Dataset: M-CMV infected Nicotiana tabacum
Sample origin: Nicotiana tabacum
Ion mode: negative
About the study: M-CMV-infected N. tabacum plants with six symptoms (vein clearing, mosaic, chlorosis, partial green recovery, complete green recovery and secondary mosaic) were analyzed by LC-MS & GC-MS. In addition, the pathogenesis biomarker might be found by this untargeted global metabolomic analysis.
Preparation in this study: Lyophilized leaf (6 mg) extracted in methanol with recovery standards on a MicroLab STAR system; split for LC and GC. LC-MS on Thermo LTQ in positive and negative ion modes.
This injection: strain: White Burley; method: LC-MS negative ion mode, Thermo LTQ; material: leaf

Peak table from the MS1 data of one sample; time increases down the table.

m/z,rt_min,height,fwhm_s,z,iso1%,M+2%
488.5,3.59,3.6e3,2,-,-,-
585.0,3.59,3.5e3,2,1,35,-
507.4,3.59,2.8e3,2,1,33,-
284.2,3.59,1.9e3,2,-,-,-
286.1,3.59,1.4e3,2,-,-,-
697.6,3.59,1.0e3,5,-,-,-
189.1,3.59,1.9e3,3,-,-,-
652.2,3.59,1.6e3,2,1,62,-
518.2,3.59,1.5e3,5,-,-,-
522.4,3.59,1.3e3,2,-,-,-
826.5,3.59,1.2e3,2,-,-,-
561.3,3.59,9.6e2,5,-,-,-
449.2,3.60,6.4e3,2,-,-,-
111.1,3.60,2.4e3,6,-,-,-
197.1,3.60,1.5e3,5,-,-,-
221.1,3.61,7.2e3,2,-,-,-
835.4,3.61,5.3e3,2,1,57,-
454.7,3.61,5.1e3,5,-,-,-
220.4,3.61,2.5e3,3,-,-,-
410.4,3.61,2.1e3,4,-,-,-
373.2,3.61,2.0e3,3,-,-,-
608.4,3.61,1.7e3,2,1,45,-
436.2,3.61,9.3e2,4,-,-,-
983.3,3.62,3.0e3,7,1,71,-
451.3,3.62,1.9e3,2,1,35,-
598.1,3.62,1.3e3,12,1,59,-
566.4,3.62,1.2e3,3,1,44,-
789.2,3.63,2.1e3,2,1,55,-
399.3,3.63,1.9e3,5,-,-,-
467.3,3.63,1.3e3,5,-,-,-
266.5,3.63,1.2e3,5,-,-,-
272.9,3.63,1.0e3,19,-,-,-
642.0,3.63,1.0e3,3,-,-,-
579.3,3.64,1.8e3,6,-,-,-
454.2,3.64,1.7e3,6,-,-,-
565.5,3.64,1.5e3,1,-,-,-
469.3,3.64,1.4e3,4,-,-,-
684.3,3.64,1.1e3,4,-,-,-
520.1,3.64,4.7e3,3,-,-,-
915.1,3.64,4.5e3,2,1,54,-
228.2,3.64,3.9e3,2,-,-,-
458.2,3.64,3.7e3,4,1,25,12
393.3,3.64,2.9e3,2,1,22,-
479.2,3.64,2.7e3,2,-,-,-
493.2,3.64,2.1e3,2,-,-,-
522.7,3.64,2.0e3,3,-,-,-
541.1,3.64,2.0e3,2,-,-,-
331.3,3.64,1.9e3,2,-,-,-
494.1,3.64,1.8e3,3,-,-,-
511.0,3.64,1.5e3,4,-,-,-
684.6,3.64,1.5e3,3,-,-,-
495.2,3.64,1.3e3,4,-,-,-
947.3,3.64,1.2e3,3,1,52,-
425.1,3.64,1.2e3,2,-,-,-
400.3,3.64,1.0e3,3,-,-,-
501.5,3.64,1.0e3,4,-,-,-
540.4,3.64,1.0e3,9,-,-,-
936.8,3.64,9.7e2,5,-,-,-
624.5,3.64,8.8e2,7,-,-,-
474.4,3.64,8.8e2,4,-,-,-
601.0,3.65,7.0e3,2,1,24,-
215.2,3.65,5.0e3,2,-,-,-
379.3,3.65,1.1e3,3,-,-,-
986.4,3.65,9.4e2,5,-,-,-
843.3,3.66,6.9e3,2,1,47,17
341.2,3.66,3.1e3,2,-,-,-
895.4,3.66,2.2e3,2,1,66,-
111.1,3.66,2.0e3,6,-,-,-
444.5,3.66,1.6e3,2,-,-,-
859.2,3.66,1.4e3,2,-,-,-
261.1,3.66,1.1e3,2,-,-,-
593.5,3.66,8.9e2,12,-,-,-
461.4,3.67,2.1e3,3,-,-,-
858.7,3.67,2.0e3,5,-,-,-
471.3,3.67,1.3e3,6,-,-,-
391.4,3.67,1.2e3,3,-,-,-
785.4,3.67,1.2e3,3,1,76,-
883.4,3.67,9.0e2,3,-,-,-
499.3,3.68,4.0e3,2,1,48,-
688.2,3.68,3.2e3,2,1,39,16
446.5,3.68,1.6e3,2,-,-,-
498.6,3.68,1.4e3,2,-,-,-
603.1,3.69,6.9e3,1,1,25,10
698.4,3.69,5.7e3,3,1,44,15
221.1,3.69,3.8e3,3,-,-,-
851.3,3.69,2.8e3,3,-,-,-
720.3,3.69,1.9e3,2,1,62,-
420.3,3.69,8.8e2,2,-,-,-
542.8,3.70,4.2e3,6,-,-,-
634.5,3.70,1.9e3,3,-,-,-
554.2,3.70,1.1e3,2,1,58,-
615.7,3.70,1.1e3,3,-,-,-
541.5,3.70,1.0e3,4,-,-,-
388.6,3.70,9.5e2,16,-,-,-
488.4,3.71,4.4e3,2,-,-,-
510.3,3.71,1.1e3,5,-,-,-
369.0,3.71,1.1e3,4,-,-,-
518.3,3.72,1.0e3,2,-,-,-
656.8,3.72,1.0e3,3,-,-,-
486.7,3.72,9.8e2,6,-,-,-
509.4,3.72,1.8e3,2,1,40,-
462.6,3.72,1.1e3,9,-,-,-
714.3,3.73,7.2e3,2,1,37,-
425.3,3.73,4.8e3,2,-,-,-
435.3,3.73,9.7e2,4,-,-,-
341.3,3.74,5.9e3,3,1,26,-
371.3,3.74,4.1e3,3,-,-,-
339.3,3.74,3.5e3,2,-,-,-
533.4,3.74,3.0e3,2,1,32,-
600.4,3.74,2.6e3,3,1,46,-
267.0,3.74,2.0e3,3,-,-,-
405.2,3.74,1.8e3,4,-,-,-
372.4,3.74,1.7e3,3,-,-,-
585.0,3.74,1.3e3,7,-,-,-
849.4,3.74,1.0e3,6,1,76,-
429.3,3.75,3.3e3,2,1,28,-
275.0,3.75,1.2e3,4,-,-,-
595.4,3.76,1.2e3,6,1,46,-
525.3,3.76,9.0e2,4,-,-,-
449.3,3.77,5.6e3,2,1,26,-
253.2,3.77,3.9e3,2,-,-,-
321.2,3.77,3.3e3,2,-,-,-
703.4,3.77,1.7e3,2,-,-,-
502.1,3.77,1.6e3,2,-,-,-
879.3,3.77,1.3e3,2,-,-,-
477.4,3.77,9.0e2,6,-,-,-
938.2,3.77,6.0e3,2,1,62,-
517.4,3.77,4.9e3,2,1,48,-
426.4,3.77,1.9e3,2,1,29,-
160.2,3.77,1.4e3,9,-,-,-
212.0,3.77,1.3e3,3,-,-,-
880.3,3.77,1.2e3,2,-,-,-
516.7,3.77,1.1e3,5,-,-,-
578.5,3.77,1.1e3,4,-,-,-
659.3,3.77,1.0e3,3,-,-,-
587.4,3.78,3.0e3,2,1,35,-
937.7,3.78,1.9e3,2,-,-,-
785.4,3.78,1.9e3,3,1,44,-
293.2,3.78,1.8e3,2,-,-,-
566.0,3.78,9.3e2,2,-,-,-
387.3,3.79,4.8e3,2,1,30,30
289.3,3.79,4.4e3,2,1,24,15
457.0,3.79,2.1e3,2,-,-,-
885.6,3.79,1.4e3,7,-,-,-
437.3,3.79,1.4e3,3,-,-,-
653.2,3.79,1.1e3,7,-,-,-
478.5,3.79,9.1e2,6,-,-,-
983.2,3.80,3.7e3,2,-,-,-
668.6,3.80,1.4e3,5,-,-,-
444.5,3.80,1.2e3,2,-,-,-
453.4,3.81,5.8e3,2,-,-,-
313.3,3.81,2.7e3,2,1,32,-
775.5,3.81,2.5e3,1,1,38,-
864.6,3.81,1.1e3,3,-,-,-
503.3,3.81,1.1e3,4,-,-,-
720.2,3.81,1.0e3,4,-,-,-
363.3,3.81,1.0e3,3,-,-,-
352.9,3.81,9.9e2,5,-,-,-
331.3,3.81,9.8e2,8,-,-,-
325.3,3.81,6.4e3,2,-,-,-
698.4,3.81,1.5e3,4,-,-,-
280.5,3.81,9.6e2,5,-,-,-
476.5,3.81,9.1e2,8,-,-,-
803.4,3.82,4.3e3,2,-,-,-
857.3,3.82,4.1e3,2,1,48,27
307.2,3.82,2.9e3,3,-,-,-
111.2,3.82,2.9e3,3,-,-,-
329.2,3.82,1.4e3,3,-,-,-
699.4,3.82,1.4e3,3,1,43,-
439.0,3.82,1.1e3,3,-,-,-
805.4,3.82,9.9e2,2,-,-,-
441.2,3.82,9.1e2,2,-,-,-
401.2,3.83,5.4e3,4,-,-,-
685.4,3.83,3.9e3,2,1,67,-
417.3,3.83,2.7e3,3,-,-,-
411.3,3.83,1.6e3,4,-,-,-
339.3,3.84,4.6e3,2,1,28,-
561.5,3.84,2.2e3,3,1,42,-
501.1,3.84,1.2e3,5,-,-,-
635.5,3.84,9.1e2,8,-,-,-
357.2,3.85,3.8e3,2,1,17,-
461.3,3.85,2.5e3,2,1,26,-
636.5,3.85,2.2e3,2,1,45,-
263.1,3.85,1.3e3,2,-,-,-
443.3,3.85,9.4e2,5,-,-,-
317.5,3.85,9.4e2,9,-,-,-
793.5,3.85,4.9e3,2,1,47,-
774.6,3.85,2.0e3,2,-,-,-
407.3,3.85,1.6e3,3,-,-,-
520.5,3.85,1.1e3,2,-,-,-
701.3,3.85,1.1e3,2,1,64,-
496.5,3.85,1.1e3,2,-,-,-
391.2,3.86,4.8e3,2,-,-,-
405.2,3.86,3.9e3,2,1,35,-
432.2,3.86,2.5e3,3,1,47,-
474.9,3.86,2.0e3,3,-,-,-
632.4,3.86,2.0e3,3,1,51,-
527.4,3.86,1.8e3,2,1,31,-
434.7,3.86,1.2e3,2,-,-,-
515.1,3.87,2.8e3,2,1,33,-
301.3,3.87,2.4e3,1,-,-,-
343.4,3.87,2.0e3,3,-,-,-
857.3,3.87,1.9e3,2,-,-,-
429.3,3.87,1.4e3,3,-,-,-
497.4,3.87,1.1e3,2,-,-,-
236.3,3.87,1.1e3,13,-,-,-
655.1,3.87,9.3e2,5,-,-,-
250.4,3.88,1.9e3,3,-,-,-
188.1,3.88,1.2e3,25,-,-,-
551.4,3.88,1.0e3,4,-,-,-
293.2,3.88,9.4e2,7,-,-,-
519.3,3.89,3.7e3,4,-,-,-
468.4,3.89,2.6e3,4,-,-,-
543.2,3.89,2.4e3,3,1,37,-
838.4,3.89,2.3e3,3,1,49,-
541.3,3.89,1.2e3,4,-,-,-
609.3,3.89,1.1e3,3,-,-,-
589.0,3.89,9.2e2,3,-,-,-
388.4,3.89,8.9e2,6,-,-,-
542.5,3.90,5.3e3,3,1,28,17
805.3,3.90,5.0e3,2,1,45,-
472.4,3.90,3.5e3,2,-,-,-
312.2,3.90,2.5e3,2,-,-,-
485.3,3.90,2.1e3,2,1,42,-
537.5,3.90,1.9e3,3,1,42,-
564.8,3.90,1.6e3,3,-,-,-
86.1,3.90,1.4e3,15,-,-,-
585.3,3.90,1.4e3,10,1,59,-
377.2,3.90,1.2e3,14,-,-,-
272.5,3.90,1.1e3,12,-,-,-
313.2,3.90,1.0e3,10,-,-,-
250.1,3.90,1.0e3,3,-,-,-
510.2,3.90,9.9e2,6,-,-,-
350.5,3.90,8.8e2,4,-,-,-
267.0,3.90,1.6e3,2,1,28,-
521.2,3.90,1.6e3,3,-,-,-
860.2,3.90,1.3e3,3,1,66,-
659.4,3.90,1.3e3,9,1,67,-
457.2,3.90,1.1e3,5,-,-,-
280.4,3.90,9.5e2,3,-,-,-
511.6,3.90,9.1e2,7,-,-,-
456.9,3.91,1.8e3,3,-,-,-
568.8,3.91,1.4e3,1,-,-,-
231.1,3.91,1.1e3,7,-,-,-
334.6,3.91,9.6e2,2,-,-,-
733.2,3.92,5.6e3,2,1,40,18
445.3,3.92,3.0e3,2,-,-,-
381.2,3.92,1.4e3,3,-,-,-
277.2,3.92,1.4e3,8,-,-,-
851.2,3.92,1.2e3,7,-,-,-
600.4,3.93,1.6e3,3,-,-,-
470.4,3.94,4.4e3,2,1,33,-
467.4,3.94,1.9e3,7,-,-,-
502.3,3.94,1.3e3,3,-,-,-
501.3,3.94,9.9e2,8,-,-,-
424.9,3.94,6.3e3,2,-,-,-
541.9,3.94,1.4e3,6,-,-,-
419.3,3.94,1.2e3,5,-,-,-
833.4,3.94,9.3e2,2,1,80,-
617.5,3.94,9.0e2,7,-,-,-
413.3,3.95,5.2e3,2,1,24,-
803.3,3.95,3.2e3,1,1,47,-
201.1,3.95,3.2e3,2,-,-,-
415.3,3.95,2.3e3,2,1,34,-
687.5,3.95,1.4e3,3,-,-,-
469.3,3.95,1.3e3,8,-,-,-
668.6,3.95,1.1e3,4,-,-,-
365.0,3.95,1.0e3,6,-,-,-
497.3,3.95,9.1e2,8,-,-,-
301.2,3.96,1.9e3,2,-,-,-
300.3,3.96,1.1e3,3,-,-,-
651.2,3.96,9.1e2,9,-,-,-
601.4,3.97,4.5e3,2,-,-,-
515.1,3.97,2.7e3,3,-,-,-
517.4,3.97,2.2e3,2,-,-,-
118.1,3.97,2.1e3,166,-,-,-
387.1,3.97,1.8e3,3,-,-,-
836.3,3.97,1.2e3,4,-,-,-
445.2,3.97,1.2e3,2,-,-,-
578.5,3.97,1.0e3,8,-,-,-
465.1,3.97,9.7e2,4,-,-,-
786.5,3.98,4.1e3,2,1,28,-
450.3,3.98,2.5e3,2,-,-,-
375.2,3.98,1.8e3,2,-,-,-
685.5,3.98,1.3e3,2,-,-,-
327.3,3.98,1.2e3,9,-,-,-
534.3,3.98,9.0e2,4,-,-,-
618.7,3.98,8.9e2,4,-,-,-
785.4,3.99,3.5e3,2,-,-,-
841.2,3.99,3.4e3,3,1,60,22
389.3,3.99,1.7e3,7,1,41,-
342.4,3.99,1.3e3,5,-,-,-
755.3,3.99,1.0e3,6,-,-,-
536.5,3.99,9.1e2,2,-,-,-
409.3,3.99,3.7e3,2,-,-,-
841.4,3.99,3.0e3,4,1,68,24
160.3,3.99,2.1e3,3,-,-,-
533.5,3.99,2.0e3,4,1,50,-
391.2,3.99,1.8e3,2,1,36,-
405.3,3.99,1.7e3,3,-,-,-
412.4,3.99,1.5e3,2,-,-,-
863.3,3.99,1.4e3,3,-,-,-
489.4,4.00,4.1e3,2,1,39,-
805.4,4.00,2.1e3,2,-,-,-
849.4,4.00,1.9e3,2,1,55,-
575.4,4.00,1.0e3,8,-,-,-
807.5,4.00,9.6e2,4,-,-,-
648.8,4.00,9.5e2,4,-,-,-
634.5,4.01,5.5e3,4,1,44,-
265.1,4.01,3.7e3,2,-,-,-
563.4,4.01,1.1e3,6,-,-,-
607.2,4.01,9.0e2,11,-,-,-
524.4,4.01,8.9e2,13,-,-,-
889.2,4.02,2.8e3,2,1,43,-
748.5,4.02,9.5e2,4,-,-,-
415.3,4.03,3.0e3,2,-,-,-
576.7,4.03,2.3e3,2,-,-,-
485.0,4.03,1.5e3,2,1,37,-
487.2,4.03,1.3e3,2,-,-,-
419.4,4.03,1.3e3,3,-,-,-
474.5,4.03,5.9e3,3,1,33,-
476.7,4.03,2.3e3,2,-,-,-
407.3,4.03,2.3e3,3,1,43,-
455.0,4.03,2.0e3,2,1,46,-
393.3,4.03,1.9e3,3,-,-,-
406.3,4.03,1.5e3,4,-,-,-
433.4,4.03,1.5e3,2,-,-,-
763.3,4.03,1.5e3,3,1,52,-
915.3,4.03,9.2e2,2,-,-,-
454.5,4.03,8.9e2,13,-,-,-
499.1,4.04,2.2e3,4,1,35,-
607.7,4.04,2.0e3,3,-,-,-
491.4,4.04,1.9e3,4,1,53,-
451.4,4.04,1.8e3,3,-,-,-
434.3,4.04,1.5e3,3,-,-,-
670.4,4.04,1.0e3,5,-,-,-
430.3,4.04,9.5e2,4,-,-,-
395.3,4.05,6.5e3,2,1,21,-
577.5,4.05,2.5e3,3,1,40,26
608.5,4.05,1.4e3,7,-,-,-
606.7,4.05,1.0e3,3,-,-,-
477.3,4.05,1.0e3,8,-,-,-
545.1,4.05,9.5e2,9,-,-,-
517.4,4.06,5.0e3,2,1,36,-
837.4,4.06,4.6e3,2,1,38,-
608.1,4.06,1.5e3,5,-,-,-
516.4,4.06,1.3e3,4,-,-,-
418.4,4.06,1.1e3,8,-,-,-
338.8,4.06,1.1e3,3,-,-,-
539.4,4.06,1.0e3,10,-,-,-
552.7,4.06,9.6e2,3,-,-,-
424.4,4.06,9.0e2,5,-,-,-
639.5,4.06,9.0e2,9,-,-,-
470.4,4.07,5.9e3,4,1,39,-
483.1,4.07,4.6e3,2,1,26,-
265.0,4.07,3.2e3,2,1,21,-
564.4,4.07,2.8e3,2,1,43,-
967.3,4.07,1.8e3,2,1,31,-
211.1,4.07,1.7e3,5,-,-,-
509.3,4.07,9.6e2,7,-,-,-
228.9,4.07,3.8e3,9,-,-,-
651.4,4.07,1.8e3,2,-,-,-
453.3,4.07,1.5e3,2,-,-,-
599.4,4.07,9.8e2,5,-,-,-
665.4,4.07,9.4e2,3,-,-,-
731.3,4.07,8.8e2,2,-,-,-
473.5,4.08,2.7e3,8,-,-,-
769.7,4.08,1.5e3,3,1,35,-
515.5,4.08,1.1e3,9,-,-,-
340.3,4.08,1.0e3,3,-,-,-
298.3,4.08,9.7e2,6,-,-,-
250.8,4.09,2.8e3,7,-,-,-
323.2,4.09,2.2e3,5,-,-,-
272.7,4.09,1.6e3,3,-,-,-
326.3,4.09,1.1e3,4,-,-,-
510.7,4.09,1.0e3,7,-,-,-
236.3,4.10,1.5e3,2,-,-,-
178.2,4.10,1.4e3,3,-,-,-
273.0,4.10,1.0e3,3,-,-,-
399.3,4.10,9.3e2,5,-,-,-
356.6,4.11,1.4e3,4,-,-,-
714.4,4.11,9.0e2,7,-,-,-
822.5,4.11,1.2e3,3,-,-,-
397.2,4.11,1.1e3,5,-,-,-
823.4,4.11,1.0e3,3,-,-,-
663.7,4.11,9.3e2,4,-,-,-
369.2,4.12,4.7e3,3,1,27,-
375.3,4.12,1.5e3,2,-,-,-
520.6,4.12,1.4e3,3,-,-,-
739.5,4.12,1.1e3,3,1,65,-
671.4,4.12,9.6e2,3,-,-,-
521.1,4.13,5.2e3,3,1,29,-
587.1,4.13,5.0e3,1,-,-,-
586.3,4.13,1.9e3,2,-,-,-
936.7,4.13,1.2e3,3,-,-,-
345.4,4.13,1.1e3,3,-,-,-
263.1,4.14,7.1e3,2,1,25,-
389.2,4.14,2.4e3,3,-,-,-
452.4,4.14,2.0e3,2,-,-,-
661.5,4.14,1.9e3,3,-,-,-
